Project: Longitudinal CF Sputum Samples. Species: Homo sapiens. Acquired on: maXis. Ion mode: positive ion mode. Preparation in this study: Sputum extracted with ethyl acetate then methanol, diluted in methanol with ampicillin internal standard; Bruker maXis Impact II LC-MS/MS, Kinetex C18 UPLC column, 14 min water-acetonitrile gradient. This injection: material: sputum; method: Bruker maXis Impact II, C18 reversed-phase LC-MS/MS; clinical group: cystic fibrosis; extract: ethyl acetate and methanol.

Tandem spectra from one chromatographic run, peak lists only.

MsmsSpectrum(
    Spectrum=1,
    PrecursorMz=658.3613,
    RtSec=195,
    ms2=[(279.131, 999), (280.134, 214), (386.725, 303), (387.231, 171), (435.249, 233), (481.283, 153), (519.303, 83), (519.795, 99), (544.274, 95), (658.359, 845)]
)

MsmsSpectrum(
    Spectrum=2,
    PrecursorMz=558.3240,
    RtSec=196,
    ms2=[(129.097, 259), (183.111, 190), (197.127, 217), (200.099, 307), (200.137, 764), (201.123, 999), (228.132, 637), (229.113, 409), (242.150, 276), (243.133, 356)]
)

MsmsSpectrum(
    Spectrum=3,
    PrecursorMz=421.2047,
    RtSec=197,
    ms2=[(120.077, 283), (129.098, 999), (136.073, 380), (173.089, 122), (186.120, 388), (267.112, 192), (299.149, 138), (300.166, 136), (317.160, 121), (363.184, 147)]
)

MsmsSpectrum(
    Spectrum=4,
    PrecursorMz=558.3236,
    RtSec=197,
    ms2=[(136.069, 162), (183.109, 162), (197.127, 173), (200.100, 436), (200.137, 999), (201.121, 399), (228.131, 744), (242.146, 338), (243.135, 309), (299.171, 255)]
)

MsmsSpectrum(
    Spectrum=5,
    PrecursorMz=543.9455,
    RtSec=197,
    ms2=[(133.079, 366), (188.068, 999), (201.118, 469), (203.097, 340), (205.095, 448), (229.150, 463), (405.879, 766), (406.199, 340), (530.270, 311), (541.264, 881)]
)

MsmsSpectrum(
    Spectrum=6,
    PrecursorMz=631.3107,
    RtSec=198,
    ms2=[(223.105, 153), (229.151, 199), (260.161, 169), (263.135, 234), (279.128, 237), (354.166, 273), (500.226, 174), (629.310, 163), (629.350, 204), (631.301, 999)]
)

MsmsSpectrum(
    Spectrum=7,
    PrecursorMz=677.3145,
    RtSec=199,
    ms2=[(199.104, 410), (227.101, 792), (284.124, 352), (356.144, 761), (385.185, 344), (413.169, 388), (473.223, 999), (530.238, 225), (560.233, 240), (677.314, 774)]
)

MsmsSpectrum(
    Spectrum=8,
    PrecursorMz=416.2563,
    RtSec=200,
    ms2=[(86.090, 393), (120.076, 287), (129.097, 379), (155.078, 303), (156.074, 999), (242.196, 285), (270.189, 386), (284.123, 348), (355.278, 730), (383.275, 639)]
)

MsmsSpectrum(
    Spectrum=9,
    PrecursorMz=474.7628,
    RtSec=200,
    ms2=[(120.076, 469), (136.072, 213), (201.120, 293), (229.115, 405), (266.156, 213), (279.132, 999), (363.201, 477), (432.258, 245), (456.314, 216), (460.253, 469)]
)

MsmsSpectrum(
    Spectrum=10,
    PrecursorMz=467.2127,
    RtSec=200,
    ms2=[(110.065, 219), (120.075, 469), (129.098, 218), (136.072, 428), (162.089, 245), (187.105, 381), (207.110, 999), (208.115, 329), (217.131, 218), (233.112, 298)]
)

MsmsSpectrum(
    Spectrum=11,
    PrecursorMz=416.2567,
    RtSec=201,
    ms2=[(84.038, 398), (86.090, 401), (110.068, 513), (129.099, 999), (156.072, 706), (243.129, 471), (270.191, 396), (284.128, 483), (355.280, 853), (383.274, 558)]
)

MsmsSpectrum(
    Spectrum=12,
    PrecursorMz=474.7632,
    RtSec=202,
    ms2=[(120.077, 356), (136.072, 559), (159.090, 314), (183.144, 289), (201.121, 306), (215.138, 303), (216.091, 295), (229.149, 380), (279.132, 999), (456.318, 384)]
)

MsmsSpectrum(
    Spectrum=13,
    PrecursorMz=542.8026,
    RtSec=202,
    ms2=[(136.071, 340), (173.126, 465), (199.176, 999), (201.120, 606), (203.099, 753), (229.115, 399), (229.153, 620), (231.095, 727), (239.105, 364), (302.133, 877)]
)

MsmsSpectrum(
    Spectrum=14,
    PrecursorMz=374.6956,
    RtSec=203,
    ms2=[(86.092, 440), (120.076, 629), (121.079, 141), (129.099, 627), (201.119, 164), (215.139, 171), (217.082, 465), (229.151, 999), (231.108, 157), (357.252, 168)]
)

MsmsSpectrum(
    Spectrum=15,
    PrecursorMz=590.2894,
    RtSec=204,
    ms2=[(133.082, 491), (136.071, 826), (177.110, 284), (182.077, 472), (229.153, 268), (239.101, 999), (293.113, 343), (350.131, 337), (421.218, 372), (439.230, 373)]
)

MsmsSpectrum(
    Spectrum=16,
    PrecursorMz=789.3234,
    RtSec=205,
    ms2=[(207.112, 322), (347.131, 346), (406.168, 858), (444.189, 325), (458.225, 405), (461.207, 999), (520.191, 348), (537.211, 564), (700.281, 326), (789.319, 501)]
)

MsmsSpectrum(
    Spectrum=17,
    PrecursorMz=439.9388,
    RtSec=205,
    ms2=[(120.075, 167), (129.099, 152), (187.142, 254), (199.178, 174), (211.142, 140), (215.137, 999), (216.140, 202), (229.153, 191), (355.283, 205), (383.274, 351)]
)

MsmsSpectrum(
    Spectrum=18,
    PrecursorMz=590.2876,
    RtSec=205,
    ms2=[(136.072, 755), (182.078, 748), (193.094, 235), (239.104, 999), (293.111, 275), (322.149, 223), (340.161, 245), (350.135, 336), (421.217, 302), (439.229, 519)]
)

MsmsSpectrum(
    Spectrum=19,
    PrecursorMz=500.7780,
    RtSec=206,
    ms2=[(86.091, 267), (129.099, 312), (159.087, 594), (173.127, 360), (201.120, 462), (215.139, 999), (229.150, 332), (245.184, 200), (263.140, 341), (486.250, 420)]
)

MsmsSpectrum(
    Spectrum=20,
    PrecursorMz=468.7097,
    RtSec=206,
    ms2=[(129.099, 765), (132.075, 380), (159.089, 999), (160.090, 311), (170.055, 813), (190.065, 413), (229.112, 284), (240.134, 370), (260.192, 305), (460.191, 468)]
)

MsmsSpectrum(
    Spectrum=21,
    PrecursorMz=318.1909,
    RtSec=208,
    ms2=[(110.068, 264), (120.076, 432), (132.075, 267), (144.081, 348), (159.087, 999), (170.056, 625), (188.070, 763), (189.069, 294), (205.096, 306), (235.114, 260)]
)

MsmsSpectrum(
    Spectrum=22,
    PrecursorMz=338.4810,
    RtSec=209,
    ms2=[(86.091, 448), (127.080, 248), (129.098, 999), (136.070, 173), (199.177, 256), (226.154, 241), (240.131, 187), (283.171, 181), (305.206, 170), (315.156, 194)]
)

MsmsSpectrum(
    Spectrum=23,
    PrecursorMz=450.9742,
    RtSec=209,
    ms2=[(86.090, 337), (129.098, 999), (171.109, 187), (173.124, 456), (199.175, 719), (200.180, 182), (227.173, 665), (260.195, 315), (283.176, 221), (382.242, 209)]
)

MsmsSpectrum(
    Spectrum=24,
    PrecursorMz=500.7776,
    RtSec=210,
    ms2=[(129.098, 163), (159.087, 369), (173.125, 954), (201.120, 192), (215.136, 999), (254.110, 117), (298.154, 144), (315.181, 262), (387.199, 121), (486.255, 360)]
)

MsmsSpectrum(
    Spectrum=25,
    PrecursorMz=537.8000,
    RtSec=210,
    ms2=[(120.076, 646), (136.071, 999), (205.080, 459), (231.100, 373), (251.100, 536), (259.093, 673), (263.136, 558), (279.094, 532), (279.166, 634), (383.277, 478)]
)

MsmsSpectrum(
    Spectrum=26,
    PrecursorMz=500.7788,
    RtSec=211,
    ms2=[(131.078, 263), (159.087, 524), (173.126, 999), (201.120, 284), (215.136, 899), (216.139, 132), (272.120, 147), (298.151, 171), (315.178, 204), (486.256, 320)]
)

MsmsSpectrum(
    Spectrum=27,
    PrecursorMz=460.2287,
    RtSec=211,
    ms2=[(118.082, 665), (120.075, 263), (129.097, 525), (130.061, 991), (159.087, 999), (187.104, 546), (200.136, 505), (201.121, 275), (233.113, 861), (414.234, 364)]
)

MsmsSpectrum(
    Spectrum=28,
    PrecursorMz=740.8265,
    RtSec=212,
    ms2=[(133.081, 513), (177.107, 762), (263.139, 377), (290.171, 498), (413.240, 383), (524.307, 365), (723.438, 999), (724.443, 834), (738.427, 533), (740.821, 848)]
)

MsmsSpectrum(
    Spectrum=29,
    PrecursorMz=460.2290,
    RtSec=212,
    ms2=[(118.083, 567), (120.075, 346), (130.061, 936), (159.087, 999), (187.103, 448), (201.121, 341), (215.137, 370), (229.117, 307), (233.112, 460), (414.231, 403)]
)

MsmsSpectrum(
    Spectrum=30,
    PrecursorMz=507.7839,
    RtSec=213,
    ms2=[(159.087, 294), (173.125, 678), (185.164, 142), (201.120, 187), (215.137, 999), (229.152, 236), (268.126, 141), (277.117, 136), (414.235, 154), (500.274, 246)]
)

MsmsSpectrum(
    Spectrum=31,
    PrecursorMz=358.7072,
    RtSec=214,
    ms2=[(86.092, 376), (89.058, 231), (120.077, 259), (155.079, 339), (173.125, 999), (196.082, 224), (254.160, 373), (259.153, 276), (263.135, 235), (284.117, 224)]
)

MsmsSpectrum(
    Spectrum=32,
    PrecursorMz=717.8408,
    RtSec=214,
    ms2=[(187.066, 205), (229.154, 254), (258.107, 999), (259.109, 281), (310.133, 231), (329.142, 893), (553.765, 504), (554.269, 400), (589.792, 266), (717.837, 871)]
)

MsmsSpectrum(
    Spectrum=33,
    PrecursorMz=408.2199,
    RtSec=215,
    ms2=[(86.090, 658), (120.076, 999), (121.081, 214), (129.098, 223), (136.070, 474), (157.131, 265), (166.081, 395), (170.118, 245), (197.126, 286), (215.135, 403)]
)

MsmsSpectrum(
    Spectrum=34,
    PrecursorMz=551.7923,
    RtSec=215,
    ms2=[(201.121, 999), (215.138, 808), (229.114, 491), (279.132, 420), (292.167, 295), (306.145, 562), (369.177, 453), (376.186, 380), (389.221, 332), (467.256, 302)]
)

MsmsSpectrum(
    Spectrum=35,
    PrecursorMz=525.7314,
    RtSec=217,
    ms2=[(120.078, 729), (129.098, 793), (130.063, 591), (159.090, 630), (199.086, 405), (201.120, 370), (240.134, 354), (260.191, 479), (273.133, 999), (284.105, 464)]
)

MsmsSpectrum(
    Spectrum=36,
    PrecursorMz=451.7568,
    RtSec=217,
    ms2=[(86.091, 347), (166.081, 140), (173.123, 999), (201.123, 265), (229.152, 137), (230.074, 225), (236.144, 142), (237.127, 146), (351.698, 137), (401.231, 156)]
)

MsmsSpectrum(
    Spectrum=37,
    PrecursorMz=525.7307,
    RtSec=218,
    ms2=[(120.077, 245), (129.098, 795), (130.062, 310), (159.088, 649), (199.086, 359), (240.132, 273), (260.194, 500), (273.133, 999), (301.128, 286), (389.236, 265)]
)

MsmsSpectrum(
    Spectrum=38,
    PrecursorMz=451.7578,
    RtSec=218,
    ms2=[(120.079, 469), (136.073, 152), (173.126, 999), (174.126, 144), (229.159, 188), (230.073, 197), (235.103, 161), (254.158, 152), (351.702, 227), (401.226, 213)]
)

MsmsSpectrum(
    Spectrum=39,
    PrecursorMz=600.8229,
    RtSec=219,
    ms2=[(116.068, 252), (172.105, 240), (229.153, 375), (244.089, 260), (260.195, 267), (286.173, 999), (297.194, 225), (382.207, 597), (472.251, 390), (535.282, 264)]
)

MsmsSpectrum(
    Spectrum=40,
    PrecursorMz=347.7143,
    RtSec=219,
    ms2=[(86.089, 194), (110.066, 999), (120.077, 415), (136.071, 221), (178.130, 356), (223.153, 802), (233.140, 215), (251.148, 896), (302.159, 370), (344.172, 299)]
)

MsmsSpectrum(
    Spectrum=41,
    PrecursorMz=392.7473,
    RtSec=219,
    ms2=[(86.089, 85), (100.035, 68), (113.103, 78), (120.077, 230), (136.065, 62), (156.099, 74), (201.121, 999), (231.113, 81), (279.170, 103), (283.170, 70)]
)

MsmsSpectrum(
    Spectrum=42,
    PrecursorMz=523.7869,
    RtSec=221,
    ms2=[(116.066, 790), (120.076, 999), (143.114, 534), (171.108, 484), (195.108, 349), (226.115, 585), (229.120, 316), (323.174, 375), (438.232, 640), (439.234, 354)]
)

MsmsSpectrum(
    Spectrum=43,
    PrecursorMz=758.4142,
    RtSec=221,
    ms2=[(187.104, 999), (188.108, 188), (288.155, 282), (401.238, 93), (558.291, 131), (614.841, 139), (665.359, 262), (665.870, 209), (749.407, 102), (758.407, 246)]
)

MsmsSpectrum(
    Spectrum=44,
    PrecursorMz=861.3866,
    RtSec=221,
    ms2=[(200.142, 95), (366.136, 111), (506.292, 98), (528.309, 127), (857.364, 109), (858.260, 96), (858.388, 118), (858.447, 150), (859.387, 107), (861.383, 999)]
)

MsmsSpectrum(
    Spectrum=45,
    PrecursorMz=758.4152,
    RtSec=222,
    ms2=[(187.105, 999), (188.106, 101), (288.152, 292), (558.299, 72), (614.835, 92), (665.362, 254), (665.866, 193), (666.366, 62), (749.404, 91), (758.413, 338)]
)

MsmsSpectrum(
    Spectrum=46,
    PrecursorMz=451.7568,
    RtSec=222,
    ms2=[(120.076, 156), (173.125, 999), (185.054, 152), (201.121, 276), (202.080, 235), (230.074, 428), (254.160, 197), (302.170, 151), (401.228, 175), (417.246, 248)]
)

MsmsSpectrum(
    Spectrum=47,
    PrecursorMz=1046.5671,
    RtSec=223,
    ms2=[(263.139, 59), (407.196, 83), (438.242, 63), (535.288, 86), (536.303, 57), (633.339, 66), (729.394, 517), (730.398, 280), (876.455, 78), (1046.560, 999)]
)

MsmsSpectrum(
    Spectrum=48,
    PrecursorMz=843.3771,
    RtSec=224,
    ms2=[(221.117, 56), (415.235, 80), (430.159, 58), (607.226, 56), (762.856, 62), (800.399, 63), (840.468, 72), (841.396, 158), (841.716, 217), (843.375, 999)]
)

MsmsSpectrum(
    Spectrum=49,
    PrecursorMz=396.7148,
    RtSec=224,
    ms2=[(120.078, 285), (141.099, 260), (156.100, 406), (201.119, 999), (202.122, 108), (249.120, 155), (251.105, 135), (277.115, 155), (304.160, 367), (342.198, 132)]
)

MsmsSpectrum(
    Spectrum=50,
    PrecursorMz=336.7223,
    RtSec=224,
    ms2=[(86.090, 177), (132.101, 208), (143.116, 179), (169.105, 409), (197.100, 373), (214.126, 354), (299.217, 999), (300.224, 214), (326.229, 328), (327.222, 395)]
)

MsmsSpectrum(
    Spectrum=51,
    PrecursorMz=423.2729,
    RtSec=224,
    ms2=[(89.052, 401), (102.061, 353), (133.082, 999), (156.096, 268), (177.111, 804), (188.071, 657), (201.122, 408), (221.135, 235), (243.133, 233), (284.090, 240)]
)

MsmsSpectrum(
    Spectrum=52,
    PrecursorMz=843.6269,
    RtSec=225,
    ms2=[(229.148, 38), (415.237, 62), (430.152, 44), (459.245, 82), (643.256, 61), (800.389, 53), (833.665, 35), (841.390, 37), (841.417, 39), (843.626, 999)]
)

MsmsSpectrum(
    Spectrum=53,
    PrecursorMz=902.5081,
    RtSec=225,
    ms2=[(187.106, 32), (201.122, 33), (859.602, 33), (860.863, 44), (861.137, 115), (861.389, 41), (861.622, 53), (861.896, 34), (870.885, 33), (902.507, 999)]
)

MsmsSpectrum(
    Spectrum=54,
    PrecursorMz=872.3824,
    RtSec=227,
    ms2=[(844.372, 28), (855.513, 43), (861.636, 29), (861.891, 30), (869.620, 45), (869.883, 95), (870.126, 81), (870.369, 50), (870.634, 53), (872.381, 999)]
)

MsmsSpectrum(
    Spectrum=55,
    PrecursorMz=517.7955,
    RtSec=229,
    ms2=[(120.078, 957), (143.115, 163), (155.077, 220), (173.123, 999), (201.083, 889), (201.121, 377), (219.095, 198), (428.280, 154), (447.227, 172), (473.768, 174)]
)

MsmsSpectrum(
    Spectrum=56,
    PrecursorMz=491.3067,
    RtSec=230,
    ms2=[(86.089, 548), (102.050, 748), (136.070, 696), (173.123, 550), (243.130, 610), (263.141, 863), (279.165, 529), (284.124, 999), (468.368, 533), (486.251, 760)]
)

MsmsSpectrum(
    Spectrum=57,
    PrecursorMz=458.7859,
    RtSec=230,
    ms2=[(120.076, 258), (129.100, 170), (133.080, 999), (177.108, 210), (187.140, 202), (199.178, 293), (215.139, 157), (227.171, 381), (229.153, 314), (445.754, 156)]
)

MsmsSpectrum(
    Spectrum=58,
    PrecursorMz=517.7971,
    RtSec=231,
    ms2=[(102.049, 169), (120.076, 683), (129.098, 161), (173.125, 999), (201.085, 833), (201.120, 465), (219.094, 141), (300.188, 135), (370.244, 202), (499.319, 162)]
)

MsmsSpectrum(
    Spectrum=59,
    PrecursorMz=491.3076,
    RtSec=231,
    ms2=[(86.092, 534), (155.078, 232), (203.135, 999), (256.128, 231), (263.138, 274), (284.123, 999), (383.271, 284), (397.208, 459), (468.364, 520), (486.257, 216)]
)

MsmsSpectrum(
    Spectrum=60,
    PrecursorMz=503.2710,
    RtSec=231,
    ms2=[(120.077, 366), (136.072, 285), (186.124, 448), (201.118, 888), (214.116, 999), (288.200, 390), (329.148, 337), (397.204, 766), (417.242, 436), (503.271, 353)]
)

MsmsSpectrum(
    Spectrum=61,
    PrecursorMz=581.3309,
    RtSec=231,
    ms2=[(86.091, 177), (132.096, 150), (186.119, 235), (215.138, 164), (233.147, 356), (299.208, 155), (386.172, 187), (542.795, 156), (579.756, 214), (581.329, 999)]
)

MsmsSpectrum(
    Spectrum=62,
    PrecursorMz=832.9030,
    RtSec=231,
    ms2=[(229.151, 999), (472.251, 87), (583.311, 183), (584.315, 100), (614.324, 87), (623.011, 159), (663.323, 142), (719.726, 103), (779.443, 83), (830.351, 117)]
)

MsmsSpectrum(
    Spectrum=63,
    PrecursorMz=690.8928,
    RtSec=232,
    ms2=[(201.122, 608), (229.116, 369), (231.170, 693), (357.177, 923), (456.244, 999), (457.259, 599), (632.352, 461), (688.906, 512), (689.106, 674), (689.310, 359)]
)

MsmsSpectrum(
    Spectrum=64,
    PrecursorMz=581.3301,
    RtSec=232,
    ms2=[(120.076, 97), (129.098, 138), (177.101, 172), (186.122, 119), (205.096, 114), (229.152, 97), (233.147, 125), (491.242, 96), (557.294, 143), (581.327, 999)]
)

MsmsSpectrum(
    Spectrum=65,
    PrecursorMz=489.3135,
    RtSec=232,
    ms2=[(120.079, 447), (133.082, 441), (177.108, 487), (203.139, 820), (215.134, 522), (243.131, 531), (284.125, 463), (383.276, 355), (390.244, 350), (468.364, 999)]
)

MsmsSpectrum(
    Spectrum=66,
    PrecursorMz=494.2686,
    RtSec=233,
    ms2=[(86.089, 343), (133.079, 333), (177.109, 304), (199.177, 287), (203.139, 879), (215.139, 389), (231.165, 268), (284.120, 999), (468.356, 324), (494.266, 614)]
)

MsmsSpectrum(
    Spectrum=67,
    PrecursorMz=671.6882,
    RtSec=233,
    ms2=[(120.076, 108), (130.062, 73), (263.137, 999), (264.140, 167), (298.673, 63), (323.169, 138), (457.269, 125), (585.304, 98), (669.299, 73), (669.504, 62)]
)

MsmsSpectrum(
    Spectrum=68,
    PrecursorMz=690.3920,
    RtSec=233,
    ms2=[(201.122, 500), (229.117, 297), (231.169, 333), (357.177, 999), (456.245, 862), (457.261, 453), (569.330, 436), (632.361, 348), (683.360, 411), (690.394, 480)]
)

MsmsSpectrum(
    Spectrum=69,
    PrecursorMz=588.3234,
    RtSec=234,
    ms2=[(120.075, 580), (199.176, 176), (233.161, 999), (234.163, 284), (243.129, 190), (261.158, 564), (344.175, 266), (460.253, 247), (573.349, 366), (588.321, 825)]
)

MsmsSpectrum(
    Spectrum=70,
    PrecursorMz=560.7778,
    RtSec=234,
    ms2=[(132.097, 338), (215.136, 353), (223.106, 730), (229.150, 437), (231.167, 337), (251.101, 344), (263.139, 451), (299.167, 887), (316.149, 651), (380.146, 999)]
)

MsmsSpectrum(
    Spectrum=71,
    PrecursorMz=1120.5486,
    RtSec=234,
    ms2=[(274.085, 90), (398.170, 94), (497.234, 133), (628.333, 688), (629.326, 126), (741.419, 149), (890.370, 175), (891.396, 143), (989.449, 137), (1120.550, 999)]
)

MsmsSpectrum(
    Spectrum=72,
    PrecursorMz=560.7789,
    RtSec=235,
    ms2=[(159.086, 325), (201.120, 344), (223.102, 876), (231.168, 376), (251.101, 646), (299.169, 431), (316.147, 336), (380.146, 999), (398.168, 659), (497.230, 306)]
)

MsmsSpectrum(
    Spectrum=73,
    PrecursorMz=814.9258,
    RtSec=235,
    ms2=[(204.083, 294), (569.333, 371), (648.326, 282), (701.359, 396), (756.423, 445), (762.968, 264), (811.440, 330), (811.821, 284), (812.359, 272), (814.933, 999)]
)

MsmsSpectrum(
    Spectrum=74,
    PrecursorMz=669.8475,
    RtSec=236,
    ms2=[(120.076, 232), (166.082, 148), (263.136, 999), (264.138, 154), (313.154, 385), (323.163, 111), (539.248, 158), (585.302, 110), (587.314, 114), (669.851, 267)]
)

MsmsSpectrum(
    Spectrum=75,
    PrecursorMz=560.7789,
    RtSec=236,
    ms2=[(132.099, 278), (223.106, 999), (231.167, 300), (251.101, 576), (287.132, 326), (316.150, 224), (380.145, 859), (381.148, 213), (398.165, 661), (497.237, 257)]
)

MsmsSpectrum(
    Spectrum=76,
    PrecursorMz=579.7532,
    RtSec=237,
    ms2=[(86.092, 154), (110.066, 125), (120.074, 210), (129.099, 107), (207.109, 128), (263.142, 168), (451.217, 102), (464.669, 163), (523.211, 110), (579.750, 999)]
)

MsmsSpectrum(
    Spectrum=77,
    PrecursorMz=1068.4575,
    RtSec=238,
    ms2=[(407.197, 149), (416.233, 96), (576.268, 107), (721.827, 133), (820.378, 120), (848.368, 257), (979.405, 139), (990.063, 115), (1006.530, 110), (1068.454, 999)]
)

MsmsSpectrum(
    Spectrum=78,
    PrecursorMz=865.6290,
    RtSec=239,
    ms2=[(860.877, 302), (861.128, 784), (861.385, 999), (861.624, 665), (861.885, 192), (862.124, 385), (862.407, 182), (863.366, 189), (863.431, 202), (865.631, 870)]
)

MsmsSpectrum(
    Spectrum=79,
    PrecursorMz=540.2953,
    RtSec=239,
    ms2=[(173.126, 623), (201.122, 221), (212.102, 195), (229.152, 239), (249.120, 161), (263.138, 999), (264.138, 243), (297.153, 242), (325.150, 150), (453.242, 159)]
)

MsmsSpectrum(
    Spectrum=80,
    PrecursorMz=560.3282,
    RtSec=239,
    ms2=[(86.092, 324), (120.079, 270), (129.100, 163), (173.124, 724), (201.120, 862), (229.115, 211), (316.148, 999), (486.234, 562), (530.295, 165), (558.766, 170)]
)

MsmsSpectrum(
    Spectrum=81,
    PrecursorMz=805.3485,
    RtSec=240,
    ms2=[(229.151, 61), (263.143, 55), (415.229, 74), (437.255, 53), (551.279, 49), (559.290, 55), (579.284, 53), (598.327, 49), (803.409, 47), (805.347, 999)]
)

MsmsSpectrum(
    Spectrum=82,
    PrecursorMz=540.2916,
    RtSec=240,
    ms2=[(173.125, 854), (189.121, 130), (201.121, 325), (212.100, 200), (249.118, 162), (263.137, 999), (264.139, 172), (297.153, 474), (325.148, 218), (453.243, 148)]
)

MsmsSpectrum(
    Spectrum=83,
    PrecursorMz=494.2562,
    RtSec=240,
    ms2=[(86.092, 474), (110.065, 526), (136.071, 374), (155.077, 657), (203.139, 403), (225.098, 841), (235.119, 337), (240.167, 426), (268.164, 316), (424.705, 999)]
)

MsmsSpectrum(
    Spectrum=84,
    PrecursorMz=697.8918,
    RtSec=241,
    ms2=[(87.094, 182), (201.120, 236), (229.115, 412), (231.167, 466), (242.184, 236), (372.175, 999), (470.263, 198), (471.243, 492), (584.327, 316), (639.352, 307)]
)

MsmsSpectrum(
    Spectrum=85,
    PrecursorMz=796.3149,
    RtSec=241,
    ms2=[(159.089, 574), (187.070, 327), (259.090, 365), (316.117, 553), (335.138, 259), (352.167, 282), (445.155, 999), (446.159, 291), (603.238, 277), (631.235, 571)]
)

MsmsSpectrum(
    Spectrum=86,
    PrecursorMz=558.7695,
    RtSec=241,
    ms2=[(120.075, 180), (187.141, 147), (217.128, 168), (229.155, 147), (242.146, 138), (243.140, 221), (314.169, 142), (316.146, 158), (509.242, 297), (558.771, 999)]
)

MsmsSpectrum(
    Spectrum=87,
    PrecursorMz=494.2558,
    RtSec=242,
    ms2=[(86.091, 308), (110.067, 307), (136.072, 287), (155.078, 374), (225.096, 999), (235.117, 335), (240.171, 362), (372.166, 246), (424.707, 600), (425.202, 335)]
)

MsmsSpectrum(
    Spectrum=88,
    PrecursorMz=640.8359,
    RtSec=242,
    ms2=[(129.098, 66), (185.163, 70), (201.119, 81), (212.133, 67), (229.151, 175), (230.163, 75), (263.138, 999), (264.147, 148), (323.168, 82), (585.303, 173)]
)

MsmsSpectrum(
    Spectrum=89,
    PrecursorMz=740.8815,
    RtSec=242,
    ms2=[(159.086, 143), (187.105, 162), (225.097, 184), (413.244, 304), (441.266, 195), (470.295, 153), (512.305, 200), (584.823, 182), (739.323, 161), (740.879, 999)]
)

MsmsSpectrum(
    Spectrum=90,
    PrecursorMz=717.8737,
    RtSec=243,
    ms2=[(229.154, 79), (263.136, 999), (264.139, 109), (462.273, 71), (489.268, 109), (585.304, 97), (586.312, 131), (684.964, 66), (706.671, 61), (715.362, 113)]
)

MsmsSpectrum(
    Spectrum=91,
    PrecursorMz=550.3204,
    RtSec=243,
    ms2=[(182.077, 249), (187.142, 194), (201.124, 137), (229.154, 999), (230.156, 293), (243.121, 138), (293.182, 229), (318.180, 176), (330.198, 175), (526.258, 165)]
)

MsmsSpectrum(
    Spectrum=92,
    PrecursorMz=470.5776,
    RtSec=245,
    ms2=[(84.075, 237), (86.091, 999), (132.099, 332), (136.072, 431), (200.134, 238), (208.064, 194), (225.097, 688), (245.182, 222), (410.710, 242), (424.705, 282)]
)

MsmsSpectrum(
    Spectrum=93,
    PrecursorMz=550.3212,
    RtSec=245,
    ms2=[(120.076, 237), (215.133, 141), (229.150, 999), (245.102, 116), (259.091, 128), (325.185, 114), (447.750, 111), (477.666, 116), (513.906, 121), (525.284, 120)]
)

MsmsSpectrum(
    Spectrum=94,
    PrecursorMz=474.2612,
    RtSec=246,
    ms2=[(136.070, 878), (147.109, 999), (233.095, 375), (253.163, 613), (270.191, 674), (278.157, 779), (397.189, 402), (400.301, 397), (454.740, 552), (457.275, 356)]
)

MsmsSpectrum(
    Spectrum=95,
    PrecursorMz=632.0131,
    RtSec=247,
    ms2=[(132.098, 95), (136.071, 161), (229.154, 119), (243.133, 111), (263.134, 98), (278.150, 190), (498.310, 116), (614.319, 141), (630.360, 94), (632.011, 999)]
)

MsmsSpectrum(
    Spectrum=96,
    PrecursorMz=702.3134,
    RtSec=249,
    ms2=[(86.092, 350), (129.098, 412), (217.131, 870), (229.115, 472), (242.150, 456), (245.129, 522), (249.123, 440), (342.199, 343), (426.204, 999), (427.209, 300)]
)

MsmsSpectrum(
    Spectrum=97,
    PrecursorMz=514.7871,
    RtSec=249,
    ms2=[(171.108, 305), (173.123, 160), (199.180, 202), (203.100, 195), (227.172, 165), (231.168, 157), (254.159, 202), (284.196, 999), (285.203, 154), (397.276, 216)]
)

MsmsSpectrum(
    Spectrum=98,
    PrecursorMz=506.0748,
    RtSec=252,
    ms2=[(157.091, 147), (171.110, 172), (185.160, 151), (187.141, 999), (215.136, 155), (227.177, 203), (240.133, 179), (272.162, 183), (286.137, 157), (302.172, 178)]
)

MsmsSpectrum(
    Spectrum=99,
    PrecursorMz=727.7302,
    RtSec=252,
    ms2=[(187.141, 999), (188.141, 84), (215.135, 474), (216.133, 117), (330.158, 103), (377.137, 158), (413.280, 89), (707.060, 92), (725.334, 110), (727.727, 187)]
)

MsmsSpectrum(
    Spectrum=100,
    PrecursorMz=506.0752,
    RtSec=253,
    ms2=[(129.098, 637), (157.093, 211), (171.108, 352), (187.141, 999), (215.138, 279), (226.154, 254), (260.196, 272), (268.131, 215), (382.243, 225), (495.328, 287)]
)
